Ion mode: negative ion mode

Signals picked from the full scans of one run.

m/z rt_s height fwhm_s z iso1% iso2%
305.788 23 2.8e1 8 - - -
164.893 30 4.3e1 24 - - -
304.788 32 2.8e1 26 - - -
248.942 35 4.1e1 14 - - -
402.915 43 8.5e2 4 1 34 38
516.896 43 7.7e2 4 1 51 -
500.919 43 6.2e2 4 - - -
386.938 43 4.8e2 4 - - -
502.918 43 4.6e2 4 1 52 -
501.921 43 4.1e2 4 - - -
388.936 43 2.6e2 4 - - -
760.834 43 2.4e2 4 - - -
890.786 43 1.6e2 4 1 76 -
792.785 43 1.5e2 4 - - -
647.853 43 1.4e2 4 - - -
906.766 43 1.3e2 4 - - -
777.808 43 1.3e2 4 - - -
864.802 43 9.6e1 4 - - -
1134.730 43 9.0e1 4 - - -
678.809 43 7.9e1 4 - - -
506.877 43 7.2e1 4 - - -
991.795 43 6.8e1 4 - - -
246.960 43 5.1e1 5 - - -
214.948 43 4.3e1 5 - - -
621.853 43 3.9e1 4 - - -
272.954 44 1.4e3 4 - - -
288.933 44 9.2e2 5 1 27 24
274.957 44 6.7e2 5 1 23 -
273.960 44 6.3e2 5 - - -
532.874 44 5.0e2 4 - - -
418.894 44 4.3e2 4 - - -
304.914 44 3.6e2 5 - - -
174.954 44 3.4e2 5 - - -
662.832 44 2.2e2 4 - - -
534.873 44 2.0e2 4 - - -
114.989 44 1.6e2 5 - - -
146.960 44 1.2e2 5 - - -
130.982 44 1.2e2 5 - - -
549.850 44 5.5e1 4 - - -
1224.715 44 5.1e1 4 - - -
102.989 44 4.5e1 4 - - -
158.975 45 6.8e2 6 - - -
128.035 50 1.5e2 3 - - -
383.098 51 8.3e2 3 - - -
195.049 51 5.2e2 4 - - -
333.059 51 5.1e2 5 - - -
259.021 51 2.5e2 4 - - -
317.055 51 1.8e2 3 - - -
355.091 51 1.4e2 4 - - -
394.953 51 1.1e2 3 - - -
517.145 51 1.1e2 4 - - -
129.019 51 9.8e1 7 - - -
171.007 51 7.5e1 3 - - -
565.044 52 1.9e3 6 1 21 -
603.004 52 3.2e2 5 - - -
165.039 52 2.3e2 5 - - -
237.061 52 7.4e1 4 - - -
162.940 53 4.9e1 4 - - -
606.074 54 6.7e2 5 - - -
535.036 54 2.7e2 6 1 22 -
135.029 54 2.3e2 4 - - -
549.052 54 1.8e2 6 - - -
566.959 55 3.3e1 8 - - -
342.112 56 7.8e2 5 - - -
404.104 56 3.1e2 3 - - -
663.197 56 1.7e2 5 - - -
323.027 56 1.2e2 5 - - -
883.015 57 2.6e2 3 - - -
133.012 58 5.3e2 7 - - -
1042.242 58 4.3e2 5 - - -
341.108 58 3.1e2 7 - - -
1044.242 58 1.4e2 4 - - -
602.010 58 5.9e1 6 - - -
778.156 59 2.5e2 5 - - -
100.968 59 1.2e2 8 - - -
571.972 59 1.1e2 4 - - -
831.065 59 7.6e1 4 - - -
1082.221 59 6.2e1 8 - - -
911.045 60 1.1e3 10 1 36 45
915.040 60 1.3e2 7 - - -
608.018 60 1.3e2 11 - - -
1043.231 60 7.1e1 9 - - -
1010.132 60 5.7e1 7 - - -
302.949 60 5.4e1 12 - - -
259.013 60 5.3e1 9 - - -
300.949 60 4.9e1 11 - - -
589.934 60 3.7e1 12 - - -
1332.102 60 3.3e1 9 - - -
439.052 61 4.5e2 5 - - -
440.045 61 2.6e2 27 1 23 -
516.004 61 1.2e2 17 1 17 -
1372.047 61 8.9e1 12 1 58 -
438.384 61 6.9e1 14 - - -
1352.054 61 6.7e1 15 1 52 -
1842.073 61 4.4e1 11 1 120 -
435.156 61 4.4e1 9 - - -
1351.090 61 3.2e1 5 - - -
1122.997 61 3.2e1 5 - - -
437.049 62 2.1e3 29 - - -
436.545 62 8.1e2 13 1 12 -
436.682 62 7.0e2 12 - - -
372.041 62 6.2e2 17 - - -
436.368 62 1.4e2 12 - - -
1028.980 62 7.4e1 13 - - -
437.809 62 6.7e1 7 - - -
290.985 62 6.5e1 15 - - -
1348.095 62 5.7e1 11 - - -
439.401 62 5.4e1 7 - - -
259.895 62 5.0e1 12 - - -
859.068 62 4.6e1 8 - - -
1027.990 62 3.8e1 14 - - -
1801.105 62 2.9e1 9 - - -
438.040 63 2.2e3 29 - - -
873.088 63 3.3e2 12 1 31 36
436.372 63 1.3e2 11 - - -
1364.052 63 1.1e2 13 - - -
895.070 63 1.0e2 16 1 42 -
388.921 63 6.3e1 11 - - -
628.982 63 4.4e1 13 - - -
1353.044 63 3.7e1 9 - - -
1844.038 63 3.4e1 6 - - -
793.128 63 2.8e1 11 - - -
480.967 63 2.6e1 7 - - -
437.374 64 8.9e1 16 - - -
615.985 64 8.8e1 7 - - -
611.985 64 8.3e1 11 - - -
619.995 64 7.8e1 10 - - -
257.896 64 6.8e1 11 - - -
438.811 64 6.2e1 8 - - -
391.921 64 5.9e1 9 - - -
396.918 64 5.2e1 10 - - -
346.941 64 4.7e1 8 - - -
1841.057 64 4.5e1 9 - - -
390.915 64 4.4e1 10 - - -
1361.065 64 2.7e1 10 - - -
213.904 65 1.7e2 12 - - -
212.904 65 1.1e2 12 - - -
1067.017 65 8.8e1 7 1 47 -
388.917 65 6.9e1 9 - - -
257.893 65 6.9e1 7 - - -
393.918 65 5.0e1 8 - - -
256.893 65 4.7e1 13 - - -
923.011 65 4.6e1 15 - - -
921.007 65 4.3e1 8 - - -
216.903 66 2.8e2 12 - - -
1063.030 66 2.7e2 11 1 45 87
214.903 66 2.0e2 11 - - -
210.904 66 1.6e2 12 - - -
617.985 66 1.3e2 11 1 49 -
215.905 66 1.3e2 11 - - -
394.916 66 1.2e2 11 - - -
218.906 66 1.2e2 12 - - -
392.918 66 9.7e1 7 - - -
622.978 66 9.6e1 8 - - -
260.893 66 9.6e1 9 - - -
614.983 66 7.8e1 11 - - -
616.989 66 7.5e1 12 - - -
1365.055 66 7.1e1 12 - - -
613.983 66 6.2e1 12 - - -
254.896 66 6.2e1 8 - - -
322.954 66 5.6e1 10 - - -
704.027 66 4.5e1 11 - - -
388.041 66 4.2e1 8 - - -
348.939 66 3.6e1 6 - - -
1024.978 66 3.3e1 13 - - -
625.983 67 3.0e2 13 1 27 57
622.971 67 8.3e1 12 - - -
543.021 67 7.5e1 11 - - -
629.976 67 6.2e1 10 - - -
628.990 67 5.3e1 7 - - -
406.782 67 5.1e1 10 - - -
345.920 67 4.0e1 9 - - -
164.893 67 3.7e1 17 - - -
592.037 67 3.2e1 11 - - -
620.986 67 3.0e1 13 - - -
928.000 68 7.0e1 12 - - -
463.934 68 6.1e1 12 - - -
1363.047 68 5.7e1 12 - - -
400.782 68 5.1e1 12 - - -
1120.981 68 4.3e1 6 - - -
465.933 68 3.1e1 10 - - -
1374.072 68 3.1e1 6 - - -
697.941 68 2.9e1 12 - - -
1366.059 69 4.0e2 14 1 51 101
560.928 69 9.4e1 7 - - -
915.028 69 8.8e1 4 - - -
922.002 69 7.2e1 7 - - -
402.788 69 5.5e1 8 - - -
404.782 69 4.3e1 9 - - -
452.033 69 3.9e1 6 - - -
403.787 69 3.4e1 14 - - -
563.923 70 1.7e2 24 - - -
1080.222 70 1.7e2 8 1 47 -
565.922 70 9.3e1 23 - - -
933.010 70 4.2e1 8 - - -
1068.229 70 3.8e1 18 - - -
651.963 70 3.7e1 14 - - -
1000.967 70 3.4e1 13 - - -
581.940 70 3.2e1 8 - - -
933.988 70 2.6e1 8 - - -
405.785 71 3.5e1 9 - - -
931.006 72 1.2e2 12 - - -
530.966 72 3.2e1 15 - - -
537.967 72 3.0e1 4 - - -
649.965 72 2.9e1 8 - - -
426.018 74 2.8e1 20 - - -
424.026 75 1.5e3 3 - - -
358.027 75 3.6e2 3 - - -
859.073 75 1.8e2 3 - - -
477.949 75 6.3e1 5 - - -
1355.047 75 4.6e1 4 - - -
259.013 75 4.3e1 7 - - -
900.001 75 4.1e1 9 - - -
1350.044 75 3.7e1 7 - - -
122.969 75 2.8e1 13 - - -
1042.242 77 2.3e3 4 1 40 28
605.193 77 5.6e2 3 - - -
703.164 77 2.2e2 3 - - -
643.174 77 2.0e2 12 1 25 -
1068.205 77 3.3e1 6 - - -
1030.987 77 2.8e1 8 - - -
927.282 79 3.4e2 4 1 45 -
1364.332 79 2.6e2 4 1 59 -
493.960 79 6.8e1 12 - - -
559.924 79 6.7e1 22 - - -
564.919 79 4.4e1 19 - - -
1363.047 79 3.5e1 6 - - -
575.942 79 2.6e1 10 - - -
929.006 80 2.2e2 7 - - -
561.921 80 1.3e2 23 - - -
337.078 80 1.1e2 4 - - -
491.965 80 1.0e2 7 - - -
560.923 80 9.8e1 32 - - -
1364.033 80 5.9e1 8 - - -
931.003 81 1.5e2 8 1 36 40
930.021 81 7.6e1 11 - - -
441.045 81 4.4e1 9 - - -
434.024 82 6.9e1 26 - - -
437.245 82 3.9e1 17 - - -
441.035 82 3.9e1 9 - - -
373.050 83 9.4e1 10 - - -
868.999 83 3.7e1 8 - - -
306.076 85 1.6e2 9 1 15 -
867.011 85 4.3e1 6 - - -
803.035 85 3.8e1 7 - - -
669.079 85 3.0e1 4 - - -
927.281 86 3.1e2 3 - - -
1364.339 86 2.9e2 4 - - -
683.987 86 2.5e2 7 - - -
799.042 86 1.7e2 7 1 32 70
1238.085 86 1.6e2 7 - - -
1251.385 86 1.5e2 6 1 49 -
162.893 86 1.1e2 30 - - -
406.948 86 1.0e2 5 - - -
1688.439 86 8.7e1 6 - - -
1240.088 86 6.5e1 5 - - -
160.892 86 6.1e1 47 - - -
129.019 86 5.6e1 7 - - -
248.940 86 5.5e1 21 - - -
437.822 86 5.1e1 7 - - -
164.895 86 5.1e1 16 - - -
1180.174 87 1.7e3 5 1 45 47
1099.151 87 6.5e2 4 1 41 24
111.008 87 3.9e2 8 1 9 -
318.899 87 3.5e2 7 - - -
191.018 87 3.2e2 8 1 11 -
316.899 87 3.1e2 5 - - -
315.899 87 2.5e2 7 - - -
312.900 87 2.3e2 7 - - -
1184.178 87 2.0e2 4 - - -
391.033 87 1.9e2 5 - - -
320.904 87 1.8e2 6 - - -
317.902 87 1.7e2 8 - - -
743.124 87 1.6e2 5 - - -
314.900 87 1.6e2 9 - - -
404.945 87 9.3e1 11 - - -
871.008 87 7.7e1 8 - - -
1675.145 87 7.0e1 6 - - -
246.938 87 6.0e1 17 - - -
159.894 87 5.7e1 21 - - -
507.931 87 5.5e1 6 - - -
504.933 87 5.2e1 6 - - -
250.943 87 5.2e1 33 - - -
298.887 87 4.1e1 10 - - -
1536.189 88 1.9e2 4 1 68 -
680.982 88 1.8e2 9 - - -
1354.187 88 1.5e2 4 - - -
290.986 88 1.5e2 7 - - -
1617.204 88 1.0e2 5 - - -
1212.163 88 9.4e1 6 - - -
1125.040 88 6.4e1 7 - - -
403.942 88 5.9e1 10 - - -
1672.131 88 5.2e1 5 - - -
251.903 88 4.4e1 7 - - -
601.034 88 3.9e1 11 - - -
300.889 88 3.4e1 10 - - -
580.956 88 3.0e1 8 - - -
1611.016 88 2.7e1 6 - - -
873.089 89 2.2e3 4 1 34 36
372.036 89 1.8e3 4 - - -
437.547 89 1.5e3 4 1 8 -
516.002 89 1.3e3 4 1 15 23
437.371 89 1.3e3 4 - - -
440.052 89 5.0e2 6 - - -
675.991 89 4.5e2 6 1 30 51
438.387 89 4.4e2 4 - - -
373.046 89 4.2e2 5 - - -
926.003 89 4.1e2 5 1 35 46
437.809 89 3.9e2 6 - - -
374.043 89 3.8e2 5 - - -
673.993 89 3.6e2 6 - - -
953.043 89 3.3e2 3 - - -
421.019 89 3.2e2 5 - - -
672.994 89 3.0e2 5 - - -
1363.049 89 3.0e2 4 1 110 85
1310.134 89 2.8e2 4 - - -
434.028 89 2.6e2 4 - - -
674.993 89 2.5e2 6 - - -
178.017 89 2.5e2 5 - - -
669.993 89 2.3e2 7 - - -
436.800 89 2.3e2 4 - - -
1800.094 89 2.3e2 4 - - -
388.039 89 2.3e2 6 - - -
194.030 89 2.2e2 3 - - -
290.983 89 2.2e2 7 - - -
241.001 89 2.2e2 3 - - -
598.098 89 2.1e2 3 - - -
755.947 89 2.1e2 5 1 20 -
438.815 89 1.9e2 4 1 37 -
671.994 89 1.9e2 5 - - -
793.131 89 1.8e2 4 - - -
406.048 89 1.7e2 5 - - -
753.952 89 1.5e2 6 - - -
762.035 89 1.4e2 7 - - -
764.038 89 1.3e2 4 - - -
921.012 89 1.2e2 5 - - -
1010.966 89 1.2e2 4 - - -
754.951 89 1.1e2 6 - - -
274.990 89 1.1e2 4 - - -
757.957 89 1.1e2 6 - - -
919.021 89 1.1e2 4 1 62 -
760.031 89 1.0e2 7 - - -
452.042 89 1.0e2 11 - - -
997.971 89 8.6e1 5 - - -
915.022 89 8.2e1 4 - - -
439.401 89 8.1e1 7 - - -
177.009 89 5.2e1 4 - - -
1362.056 89 5.1e1 7 - - -
682.985 89 3.6e1 6 - - -
442.960 89 2.8e1 5 - - -
1366.059 90 1.4e3 6 1 45 77
1118.030 90 1.9e2 5 1 51 -
749.943 90 8.2e1 8 - - -
439.239 90 7.8e1 9 - - -
924.007 90 7.4e1 4 - - -
345.917 90 7.3e1 8 - - -
1023.970 90 7.2e1 8 - - -
844.006 90 5.7e1 7 - - -
601.022 90 4.7e1 8 - - -
839.996 90 4.5e1 5 - - -
440.675 90 3.8e1 7 - - -
1495.960 90 2.9e1 8 - - -
1121.036 91 3.9e2 7 1 44 69
913.045 91 1.4e2 5 - - -
895.070 91 1.0e2 7 - - -
912.043 91 9.6e1 18 - - -
562.924 91 8.7e1 9 - - -
1359.075 91 6.4e1 8 - - -
1026.983 91 5.2e1 6 - - -
1126.027 91 4.2e1 8 - - -
1613.994 91 2.7e1 7 - - -
685.985 92 1.5e2 11 - - -
1468.381 92 1.4e2 5 1 58 -
557.924 92 8.4e1 33 - - -
930.004 92 6.9e1 6 - - -
1068.216 92 3.1e1 5 - - -
540.059 93 2.8e1 9 - - -
609.966 95 5.8e1 5 - - -
128.034 96 6.6e1 6 - - -
500.102 96 4.6e1 5 - - -
284.934 97 5.6e1 6 - - -
115.003 98 2.0e2 7 - - -
404.942 98 1.1e2 7 - - -
260.897 98 8.5e1 6 - - -
156.894 98 5.8e1 14 - - -
1147.336 98 5.5e1 8 - - -
259.891 98 4.8e1 6 - - -
161.892 98 4.6e1 26 - - -
632.169 98 4.3e1 7 - - -
402.943 99 2.5e2 8 - - -
515.945 99 1.3e2 5 - - -
286.933 99 1.1e2 8 1 12 41
260.893 99 6.2e1 7 - - -
690.887 99 6.0e1 7 - - -
164.895 99 5.6e1 30 - - -
257.893 99 5.5e1 6 - - -
400.944 99 5.2e1 7 - - -
242.942 99 5.1e1 9 - - -
692.882 99 5.0e1 7 - - -
158.893 99 4.2e1 16 - - -
